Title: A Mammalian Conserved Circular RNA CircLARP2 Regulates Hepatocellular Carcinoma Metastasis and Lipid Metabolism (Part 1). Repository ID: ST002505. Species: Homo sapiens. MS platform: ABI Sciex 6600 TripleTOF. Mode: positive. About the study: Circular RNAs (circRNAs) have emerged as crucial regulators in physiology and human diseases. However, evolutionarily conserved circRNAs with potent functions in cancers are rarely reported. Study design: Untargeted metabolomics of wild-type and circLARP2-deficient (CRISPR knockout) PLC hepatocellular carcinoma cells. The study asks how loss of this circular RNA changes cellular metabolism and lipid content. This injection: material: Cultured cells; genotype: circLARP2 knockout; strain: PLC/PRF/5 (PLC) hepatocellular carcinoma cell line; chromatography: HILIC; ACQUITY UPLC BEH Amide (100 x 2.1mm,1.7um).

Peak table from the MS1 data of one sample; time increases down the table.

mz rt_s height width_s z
607.3901 655 3.8e7 6 1
1462.0812 655 3.7e7 6 1
1486.0826 656 4.4e7 5 1
768.5521 658 6.5e8 7 1
820.6197 658 2.8e8 9 1
846.6351 658 3.6e7 8 1
627.5335 658 2.0e8 7 1
603.5336 659 2.9e8 9 1
1512.0974 659 3.9e7 7 1
794.5672 660 7.6e7 7 1
1488.0927 660 3.2e7 8 1
718.5725 661 1.7e9 7 1
744.5521 661 7.6e8 9 1
1462.1600 662 4.0e7 4 1
796.6190 663 1.5e8 11 1
568.5654 664 5.2e7 6 1
744.5880 665 3.2e9 8 1
1488.1739 665 8.3e7 5 1
1518.1838 665 4.2e7 7 1
822.6349 666 1.3e8 8 1
774.5989 667 9.7e8 11 1
794.6042 667 1.8e8 7 1
1514.1878 667 2.6e7 8 1
1490.1840 668 5.7e7 9 1
1464.1712 668 4.3e7 6 1
720.5885 669 1.6e9 8 1
770.6041 669 8.2e8 10 1
800.6147 669 6.3e8 9 1
776.5574 669 4.2e8 7 1
635.5390 669 3.0e7 6 1
848.6503 669 2.7e7 8 1
1521.2077 670 2.6e7 6 -
1516.2014 671 2.7e7 12 1
1466.1862 671 5.2e7 7 1
752.5571 672 4.2e7 21 1
726.5417 673 8.7e7 7 1
746.6038 676 4.6e9 11 1
1492.2026 676 2.0e8 9 1
768.5864 677 3.6e7 14 1
1518.2179 678 7.0e7 7 1
778.5727 679 7.4e7 9 1
772.6195 680 1.2e9 10 1
796.6198 680 2.6e8 9 1
822.6356 681 1.2e8 9 1
732.5885 684 1.1e8 9 1
826.6304 684 6.9e7 10 1
794.5674 684 3.3e7 7 1
676.5263 684 3.5e7 6 1
838.6303 686 7.3e7 7 1
770.5675 686 5.9e7 8 1
1404.0781 687 5.7e7 6 1
812.6148 688 2.4e8 7 1
591.5338 688 3.0e7 6 1
702.5417 689 9.0e8 8 1
758.6043 689 1.4e8 10 1
561.5233 689 8.8e7 8 1
732.5523 689 8.3e7 8 1
339.2889 689 3.7e7 10 1
758.5675 689 3.4e7 10 -
846.6354 689 2.9e7 7 1
364.2604 689 2.8e7 7 1
1454.0928 690 3.2e7 6 1
734.6042 691 2.9e8 8 1
752.5572 691 2.7e8 7 1
864.6459 691 5.3e7 6 1
799.6387 691 2.8e7 10 -
760.6196 692 1.0e8 9 1
778.5730 692 9.0e7 7 1
820.6197 692 3.6e7 7 1
587.5389 692 2.7e7 9 1
728.5573 693 2.8e8 8 1
762.5987 695 5.8e8 8 1
684.2013 695 2.7e7 6 1
785.6519 696 2.6e8 6 1
810.5971 697 3.4e7 22 -
1550.2095 697 2.7e7 6 1
759.6362 698 1.5e8 7 1
788.6143 702 4.6e9 11 1
814.6299 702 1.6e9 12 1
1576.2239 702 1.6e8 9 1
1602.2390 702 9.5e7 9 1
811.6671 707 3.6e8 10 1
822.6337 707 2.8e7 10 -
785.6521 708 2.0e8 7 1
770.5680 708 1.6e8 6 1
629.5489 708 4.2e7 7 1
760.6199 711 2.2e8 9 1
798.6352 711 1.0e8 12 1
784.6195 711 2.8e7 10 -
804.5890 711 2.7e7 7 1
548.5392 714 1.1e8 6 1
846.6355 714 8.8e7 8 1
836.6124 714 3.5e7 10 1
566.5497 714 2.8e7 6 1
840.6458 717 2.8e8 12 1
776.6147 717 7.7e7 11 1
778.5728 717 3.4e7 7 -
796.6198 718 8.5e7 9 1
754.5729 721 4.1e7 13 1
1492.1296 722 6.9e7 6 1
746.5679 723 9.0e8 7 1
605.5491 723 3.9e8 7 1
802.6303 723 2.2e8 23 1
772.5832 723 1.2e8 8 1
786.6362 723 1.0e8 8 1
787.6679 723 5.0e7 7 1
716.5568 723 4.8e7 9 1
631.5648 723 4.3e7 8 1
1337.8656 723 2.8e7 7 1
760.5831 724 6.4e7 30 -
761.6526 724 5.2e7 7 1
1468.9229 725 4.2e7 6 1
848.6509 726 1.5e8 8 1
866.6616 728 3.1e7 10 1
824.6506 728 3.0e7 22 1
746.6041 728 1.9e8 8 1
799.6689 729 3.9e8 8 1
798.6354 732 1.5e8 11 -
772.6195 734 9.8e8 10 1
828.6461 734 1.1e8 10 1
794.6019 735 5.2e7 10 1
822.6343 735 3.1e7 9 1
1197.7947 736 3.3e7 7 1
1175.8125 736 2.7e7 8 1
748.6197 740 7.0e8 9 1
770.6021 740 4.3e7 8 1
754.5731 740 4.9e7 7 1
565.5658 740 3.6e7 6 1
1156.7679 742 2.9e7 7 1
1134.7859 743 6.2e7 6 1
596.5966 743 5.7e7 6 1
799.6373 743 5.2e7 10 -
630.6172 743 2.8e7 6 1
774.6351 746 9.0e8 11 1
772.5831 747 5.2e7 8 1
850.6668 749 8.5e7 8 1
824.6511 749 6.2e7 9 1
796.6175 749 5.6e7 12 1
802.6564 753 4.5e7 9 1
800.6507 757 3.4e8 10 1
730.5728 757 3.2e8 8 1
826.6661 757 3.6e7 8 1
758.2203 757 3.5e7 5 1
994.7150 757 3.4e7 4 1
589.5544 757 3.0e7 9 1
630.6171 758 6.2e7 7 1
954.7220 758 6.0e7 6 1
762.6354 758 5.3e7 6 1
972.7328 759 1.1e8 6 1
813.6822 761 4.8e9 8 1
790.6303 761 4.1e7 8 1
1626.3602 762 9.7e7 6 1
946.7176 763 3.4e7 8 1
1600.3453 766 3.5e7 6 1
842.6616 767 3.4e8 12 1
756.5888 767 6.2e7 7 1
787.6669 768 1.5e9 8 1
816.6463 768 4.0e8 9 1
577.5182 768 3.0e7 7 1
809.6492 770 7.8e7 9 1
617.5105 770 3.5e7 6 1
869.6809 771 5.9e7 11 -
603.5337 771 3.9e7 7 1
638.5708 771 3.4e7 7 1
839.6992 771 2.6e7 10 1
339.2889 772 5.5e7 7 1
643.5261 773 4.4e7 7 1
868.6775 773 1.0e8 11 -
835.6648 775 1.2e8 9 1
602.5861 782 7.5e7 6 1
642.5785 782 2.8e7 6 1
832.6622 784 1.6e8 7 1
576.5706 784 5.8e7 7 1
792.6696 785 1.9e8 7 1
630.6172 785 8.5e7 7 1
810.6804 786 1.4e8 5 1
815.6983 787 3.8e8 9 1
837.6805 787 2.9e7 11 1
1339.8815 788 2.7e7 9 1
628.6017 790 1.5e8 6 1
766.6541 790 1.0e8 7 1
646.6122 790 4.8e7 6 1
604.6018 790 4.7e7 7 1
463.4476 790 2.6e7 6 1
789.6830 790 1.3e8 7 1
806.6466 790 9.1e7 7 1
784.6648 790 7.0e7 7 1
668.5942 790 4.6e7 8 1
876.6826 790 3.9e7 10 1
602.5862 793 7.0e7 6 1
827.7009 794 1.1e8 7 1
642.5785 794 2.7e7 5 1
800.6514 797 8.5e7 13 -
826.6673 797 4.0e7 16 -
801.6837 799 5.2e8 8 1
823.6656 799 1.0e8 10 1
1199.8101 802 6.2e7 8 1
1177.8282 802 3.7e7 7 1
776.6513 805 3.3e7 10 1
1136.8015 808 7.2e7 7 1
632.6329 808 3.3e7 7 1
1158.7834 808 6.0e7 7 1
802.6650 811 7.8e7 10 1
852.6834 812 2.9e7 14 1
656.5942 813 4.3e7 6 1
616.6017 814 9.6e7 6 1
634.6123 814 2.8e7 6 1
590.5862 817 4.4e7 6 1
758.6043 817 4.0e7 10 1
822.6715 817 3.4e7 10 -
828.6808 817 2.9e7 23 1
820.6621 820 5.6e7 6 1
780.6697 820 4.5e7 7 1
798.6801 821 3.3e7 7 1
996.7305 823 7.4e7 6 1
603.5313 824 2.7e7 6 1
577.5158 824 2.7e7 6 1
870.6926 825 3.1e8 8 1
974.7481 825 2.8e8 5 1
841.7142 825 2.2e8 7 1
956.7377 825 1.5e8 5 1
632.6328 825 1.5e8 5 1
619.5262 825 5.6e7 4 1
579.5340 825 3.1e7 6 1
616.6017 825 3.0e7 5 1
896.7088 825 3.8e7 8 1
844.6776 827 1.1e8 14 1
815.6979 829 4.2e9 9 1
647.4573 829 7.6e8 8 1
1630.3914 830 8.9e7 7 1
837.6802 835 2.0e8 14 1
670.6095 844 1.4e8 7 1
1318.2313 844 3.3e7 5 1
630.6170 845 9.5e8 7 1
648.6276 845 3.0e8 7 1
612.6067 845 7.1e7 7 1
264.2681 845 9.0e7 10 1
644.5941 848 4.1e7 7 1
604.6015 849 4.6e8 6 1
794.6850 849 4.4e8 6 1
632.6301 849 2.2e8 11 1
622.6121 849 1.2e8 6 1
829.7157 849 7.3e7 8 1
586.5913 849 3.4e7 6 1
812.6956 850 3.1e8 6 1
614.6223 850 2.9e7 6 1
834.6776 852 1.8e8 9 1
817.7139 852 9.5e7 9 1
630.6171 856 2.2e8 7 1
648.6277 856 7.3e7 7 1
670.6096 857 6.6e7 7 1
650.6435 866 5.2e7 7 1
624.6281 870 2.7e7 7 1
618.6173 879 1.9e8 7 1
658.6098 879 6.5e7 8 1
636.6278 879 5.5e7 7 1
898.7243 884 4.4e7 11 1
872.7085 888 9.1e7 10 1
647.5574 888 6.6e7 7 1
843.7300 889 5.2e7 9 1
658.6486 903 4.5e7 7 1
632.6325 908 1.1e9 8 1
650.6431 908 3.2e8 8 1
264.2680 908 1.0e8 7 1
614.6223 908 9.0e7 8 1
1322.2623 908 6.1e7 8 1
672.6251 909 1.6e8 10 1
652.6593 927 4.6e7 7 1
646.6487 933 4.7e7 6 1
900.7400 940 3.3e7 10 1
967.8187 940 2.9e7 9 1
882.7313 951 1.5e8 6 1
636.6642 952 5.6e7 6 1
660.6638 956 1.1e8 6 1
678.6745 956 3.4e7 6 1
1390.9734 957 3.8e7 9 1
1373.9465 958 5.8e7 8 1
547.4711 959 5.4e7 12 1
575.5023 960 7.4e7 17 1
1399.9621 962 6.8e7 9 1
1416.9879 962 5.0e7 9 1
573.4866 965 5.3e7 11 1
601.5178 965 4.3e7 12 1
1425.9771 966 4.4e7 8 1
1443.0038 966 3.1e7 8 1
969.8335 975 8.1e7 9 1
1423.9576 981 3.3e7 10 1
1375.9618 981 2.6e7 8 1
1401.9774 982 1.5e8 8 1
1419.0033 982 1.0e8 8 1
863.6887 984 7.1e8 5 1
880.7151 984 5.0e8 5 1
908.7465 984 4.8e8 7 1
575.5021 984 3.0e8 9 1
885.6711 984 3.5e7 6 1
547.4710 984 3.1e7 12 1
907.7265 984 2.6e7 7 -
1427.9925 986 1.5e8 8 1
1445.0192 986 9.9e7 9 1
766.6900 986 5.2e7 7 1
1449.9720 986 3.4e7 9 1
601.5177 988 1.3e8 10 1
794.7199 988 3.9e7 7 1
792.7057 989 7.3e7 8 1
820.7365 989 6.2e7 8 1
1454.0090 991 5.2e7 8 1
1471.0352 991 4.3e7 8 1
818.7215 991 4.2e7 11 1
846.7525 991 3.6e7 12 1
1415.9931 994 3.7e7 9 1
589.5180 995 3.0e7 12 1
922.7830 1000 3.9e7 6 1
894.7529 1000 4.0e7 7 1
920.7685 1000 3.0e7 8 1
575.5023 1003 2.0e8 8 1
806.7216 1003 3.4e7 8 1
1049.8967 1004 3.0e7 9 1
1430.0084 1005 1.6e8 8 1
1447.0350 1005 1.1e8 8 1
1403.9935 1005 5.4e7 8 1
1023.8809 1005 4.1e7 8 1
1421.0191 1005 3.6e7 8 1
1451.9892 1006 4.2e7 9 1
603.5335 1006 1.9e8 9 1
601.5179 1007 1.1e8 7 1
1456.0242 1007 9.2e7 7 1
1473.0510 1007 7.2e7 8 1
870.7528 1010 3.5e7 8 1
898.7820 1010 2.8e7 8 1
794.7213 1014 5.1e8 6 1
768.7059 1014 1.1e8 5 1
495.4399 1014 6.9e7 5 1
799.6770 1014 4.2e7 7 1
820.7367 1015 7.0e8 6 1
848.7665 1015 2.7e8 8 1
549.4868 1015 1.9e8 6 1
521.4556 1015 1.5e8 5 1
523.4719 1015 6.0e7 6 1
846.7523 1016 4.0e8 9 1
547.4711 1016 8.9e7 7 1
825.6927 1016 6.2e7 8 1
851.7082 1017 4.0e7 8 1
874.7827 1018 1.4e8 11 1
872.7682 1022 1.7e8 11 1
1432.0232 1022 3.4e7 8 1
1406.0083 1022 3.0e7 7 1
577.5181 1023 9.1e7 9 1
1458.0395 1023 4.4e7 9 1
1077.9280 1023 3.3e7 7 1
1475.0664 1023 3.1e7 8 1
369.3508 1024 2.3e8 4 1
922.7839 1024 1.8e8 5 1
948.8002 1024 1.3e8 6 1
714.6169 1024 6.4e7 5 1
896.7683 1024 4.5e7 5 1
976.8314 1024 3.2e7 6 1
719.5723 1024 3.0e7 6 1
808.7371 1026 1.7e8 6 1
1051.9122 1026 5.8e7 7 1
782.7217 1026 3.4e7 6 1
1025.8966 1026 2.7e7 7 1
834.7525 1027 3.2e8 6 1
860.7683 1027 1.8e8 8 1
862.7823 1027 1.3e8 5 1
535.4712 1027 4.9e7 5 1
563.5026 1027 4.2e7 5 1
589.5180 1027 3.6e7 6 1
561.4868 1027 3.4e7 5 1
888.7989 1027 5.8e7 8 1
839.7083 1027 2.8e7 7 1
886.7839 1030 5.1e7 8 1
952.8288 1032 4.5e7 5 1
924.7996 1033 1.4e8 6 1
898.7837 1033 1.3e8 13 1
853.7240 1034 1.2e8 9 1
827.7087 1034 6.4e7 6 1
549.4867 1036 8.1e8 7 1
603.5335 1036 3.4e8 8 1
523.4713 1036 2.7e8 7 1
976.8310 1036 3.3e7 13 1
848.7680 1036 2.4e9 7 1
822.7525 1036 1.3e9 7 1
575.5023 1036 5.4e8 8 1
577.5181 1036 4.2e8 8 1
796.7372 1036 2.2e8 7 1
551.5027 1036 1.1e8 7 1
874.7836 1038 1.5e9 9 1
601.5178 1040 1.7e8 6 1
879.7397 1040 7.7e7 12 1
900.7992 1041 5.4e8 8 1
928.8291 1042 1.0e8 6 1
905.7551 1042 5.0e7 6 1
1079.9435 1043 4.2e7 6 1
1053.9279 1043 3.6e7 5 1
926.8151 1044 1.4e8 12 1
867.7393 1045 7.9e7 6 1
916.8292 1045 6.6e7 10 1
893.7547 1045 4.8e7 8 1
591.5334 1045 3.7e7 9 1
932.8095 1045 3.7e7 5 1
